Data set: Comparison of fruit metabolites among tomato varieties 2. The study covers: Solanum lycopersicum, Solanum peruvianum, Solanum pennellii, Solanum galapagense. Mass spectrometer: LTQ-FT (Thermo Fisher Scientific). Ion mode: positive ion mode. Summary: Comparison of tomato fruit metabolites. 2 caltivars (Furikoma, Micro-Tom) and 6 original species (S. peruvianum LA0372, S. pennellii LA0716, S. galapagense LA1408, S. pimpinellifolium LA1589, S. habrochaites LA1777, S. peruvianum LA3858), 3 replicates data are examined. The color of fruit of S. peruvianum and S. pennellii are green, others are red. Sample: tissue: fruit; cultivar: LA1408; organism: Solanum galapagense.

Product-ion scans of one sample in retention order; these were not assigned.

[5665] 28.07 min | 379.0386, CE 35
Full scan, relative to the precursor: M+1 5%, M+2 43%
310.9589;100
309.9469;30

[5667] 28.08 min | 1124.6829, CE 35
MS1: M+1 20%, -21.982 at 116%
1106.5208;30
1096.6533;3
1067.5886;3
1066.6045;100
1065.7266;18
1038.5947;4
995.7667;5
994.9612;2

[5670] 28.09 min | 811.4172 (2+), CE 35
1223.5945;3
1222.5742;7
1221.5127;3
1166.5342;5
1165.5408;15
1164.6266;8
1066.5339;6
1065.4810;4
995.4423;4
994.3340;3
801.8351;3
794.4780;2
793.8729;5
793.2541;5
789.0223;9
788.3217;18
737.4554;28
736.7209;100
728.5965;3
727.8032;4
723.5593;3
722.8205;11
680.3564;58
667.0769;2
666.2548;12

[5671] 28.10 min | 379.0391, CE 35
311.0065;100
310.1567;47

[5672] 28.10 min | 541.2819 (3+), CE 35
737.4074;3
736.5482;100
680.0623;5
626.2853;2
525.6989;7
509.6972;8
497.7583;4
491.3761;14

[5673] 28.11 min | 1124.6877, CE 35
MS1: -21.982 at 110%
1106.6110;26
1105.8829;3
1096.4739;3
1067.5824;4
1066.6042;100
1065.7849;15
1038.6108;3
995.6760;7

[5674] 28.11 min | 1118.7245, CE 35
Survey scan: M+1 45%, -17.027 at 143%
907.2848;86
591.2557;100

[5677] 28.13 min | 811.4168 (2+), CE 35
1223.6033;3
1222.6240;9
1221.4441;2
1166.5359;6
1165.5386;18
1164.4780;8
1067.5217;3
1066.5195;6
1065.5585;5
995.4774;4
802.0936;3
794.1017;8
793.3198;4
788.4990;21
737.5139;32
736.7825;100
728.4785;5
727.8013;3
723.6816;5
722.8400;13
680.9620;18
680.2570;48
666.9988;3
666.3184;13
456.2366;2
439.2194;2

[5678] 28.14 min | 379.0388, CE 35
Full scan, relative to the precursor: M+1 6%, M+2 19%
311.0137;100
310.1385;42

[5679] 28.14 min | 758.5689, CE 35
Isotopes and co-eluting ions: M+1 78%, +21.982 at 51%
740.8850;16
739.8308;62
722.4402;17
682.4457;48
669.2606;46
647.5317;100
615.3734;43
614.5148;65
596.4858;22
579.3170;48
578.5336;27
557.1827;56
541.4075;9
520.1861;24
502.4432;92
492.8662;35
478.5675;32
465.6835;61
428.5074;25
341.2162;48
328.1289;17
315.6595;10

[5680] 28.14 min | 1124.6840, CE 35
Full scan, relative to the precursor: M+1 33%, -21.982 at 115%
1106.6807;27
1106.0779;7
1096.5656;5
1067.6750;4
1066.6638;100
1065.9736;34
1038.5940;5
995.6024;8
864.5420;2

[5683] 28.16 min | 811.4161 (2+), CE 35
1359.5787;2
1223.6702;2
1222.5500;10
1221.4835;4
1166.4419;7
1165.5455;22
1164.6559;10
1067.5317;2
1066.4897;7
1065.5037;6
995.4097;4
994.3516;3
802.4070;3
801.7599;2
794.5212;2
793.6288;11
789.3990;2
788.4877;26
737.8206;4
737.0185;100
736.4012;24
728.0696;6
722.9998;19
681.4268;3
680.3638;67
666.9857;5
666.2407;14
308.2889;4

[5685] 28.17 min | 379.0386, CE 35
311.0061;100
310.1406;41

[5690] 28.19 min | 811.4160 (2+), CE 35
1223.6204;3
1222.5344;6
1221.5132;3
1166.5640;7
1165.5010;19
1164.5824;9
1067.5552;3
1066.5256;8
1065.5354;6
995.4153;3
994.5009;3
802.1414;3
793.8752;7
793.2544;5
788.4625;25
737.5444;34
736.7869;100
728.5929;5
727.8174;3
723.5103;4
722.7872;11
680.9529;16
680.2617;49
667.0768;3
666.2281;14
456.1722;2
308.1994;2

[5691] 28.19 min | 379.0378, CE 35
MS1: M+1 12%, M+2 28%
310.9804;100
309.9877;30

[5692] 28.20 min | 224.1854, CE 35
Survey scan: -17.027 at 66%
210.0366;3
208.1143;100
207.1208;88
206.0594;8
196.9105;14
195.0764;6
192.1981;2
190.1005;3
187.8801;3
183.0235;91
181.1623;2
179.0404;4
178.0839;11
167.9066;3
162.0925;2
161.1455;5
159.1080;2
152.9654;3

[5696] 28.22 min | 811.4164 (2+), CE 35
1223.5327;2
1222.4805;7
1221.4814;3
1166.4634;5
1165.5449;20
1164.4951;8
1066.5452;6
1065.4956;4
995.5354;4
994.4036;3
802.1899;5
794.0433;11
793.3714;4
788.4702;27
737.5416;32
736.7886;100
728.3938;4
727.6925;4
722.9916;14
681.5121;4
680.8877;10
680.2734;45
671.5520;3
667.1559;3
666.3875;11
538.1741;2
456.1889;2

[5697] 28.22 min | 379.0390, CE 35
310.9863;100
309.9939;30

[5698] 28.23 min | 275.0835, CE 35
257.1596;3
233.1633;7
191.1857;7
190.1088;3
181.1399;6
180.0461;3
155.0960;100
154.0866;60
153.0545;49
149.1455;60
148.0639;49
147.0780;68
121.0364;2
119.1109;2

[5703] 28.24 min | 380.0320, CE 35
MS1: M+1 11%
311.9725;100

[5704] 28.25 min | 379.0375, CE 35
310.9685;100
309.9671;31

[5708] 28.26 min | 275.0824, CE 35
257.1830;2
233.1473;9
191.0069;6
190.0395;3
189.1259;4
181.0794;9
180.0915;3
155.0489;100
154.0121;60
152.9702;52
149.0802;62
148.0951;50
147.0987;61
120.0878;2
119.1142;3

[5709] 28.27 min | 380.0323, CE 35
311.9073;100

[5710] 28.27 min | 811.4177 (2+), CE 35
1359.5084;2
1222.6533;6
1221.7532;4
1166.5928;7
1165.5508;20
1164.5662;6
1066.4524;9
1065.4623;5
995.5170;5
802.4225;2
794.4133;2
793.6223;11
789.1147;4
788.4324;18
737.4675;37
736.7780;100
728.1771;7
723.5012;6
722.7795;15
682.5948;3
680.8991;16
680.1919;50
666.8947;5
666.1317;8
539.4238;2
456.2370;2
308.1960;3

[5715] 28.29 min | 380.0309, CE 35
311.9625;100

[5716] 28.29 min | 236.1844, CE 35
166.1430;4
87.2319;53
86.0845;100

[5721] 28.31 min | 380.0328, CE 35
311.9113;100

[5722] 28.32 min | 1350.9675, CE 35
1077.0922;26
568.7946;100

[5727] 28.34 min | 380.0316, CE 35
311.9648;100

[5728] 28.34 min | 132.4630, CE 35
60.0791;100

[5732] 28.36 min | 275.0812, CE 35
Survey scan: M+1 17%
257.1613;2
233.1667;5
191.1398;7
190.0967;2
189.0152;3
181.0888;6
180.0469;3
155.0630;100
153.9993;59
153.0009;46
149.1389;56
148.1048;43
147.0551;53
119.1331;3

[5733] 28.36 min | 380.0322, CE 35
312.0292;100

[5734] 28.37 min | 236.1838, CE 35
166.1841;3
87.1721;60
86.0920;100

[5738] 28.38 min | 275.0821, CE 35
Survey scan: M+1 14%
257.1580;4
233.1858;9
232.2804;2
191.1857;6
190.2038;3
189.1235;3
181.1644;6
180.1342;2
155.0833;100
154.0055;65
153.0074;56
149.0789;67
148.0983;52
147.0630;65
121.0635;3
119.1418;2

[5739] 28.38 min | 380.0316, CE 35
311.9600;100

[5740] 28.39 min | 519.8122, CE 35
502.6638;10
501.1953;100
478.0464;16
475.0831;31
461.4971;11
459.1877;7
448.3405;17
438.3423;22
432.8657;15
426.8091;41
414.8429;28
414.0406;15
412.7846;32
391.2868;26
389.0976;40
385.9986;19
385.0709;15
383.2958;7
373.2093;13
358.3364;8
353.2790;16
345.0726;20
342.9479;36
337.2584;68
319.3536;24
303.3143;26
281.1838;36
273.2940;6
248.0068;11
246.9474;47
187.1823;15

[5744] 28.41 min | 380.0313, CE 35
311.9195;100

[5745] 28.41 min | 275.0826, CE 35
257.1764;3
233.1714;8
191.1805;7
190.0263;2
189.1220;3
181.0923;7
180.1014;3
155.0606;100
154.0803;72
152.9993;52
149.0671;71
148.0549;50
147.0680;64
121.1529;3

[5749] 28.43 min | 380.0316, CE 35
311.9420;100

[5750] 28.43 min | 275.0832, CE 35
257.0026;2
233.1787;7
191.1569;9
181.1245;7
180.1033;4
155.0594;100
154.0618;69
153.0091;50
149.0929;70
148.1187;55
147.1065;58
121.1275;4
119.1102;2
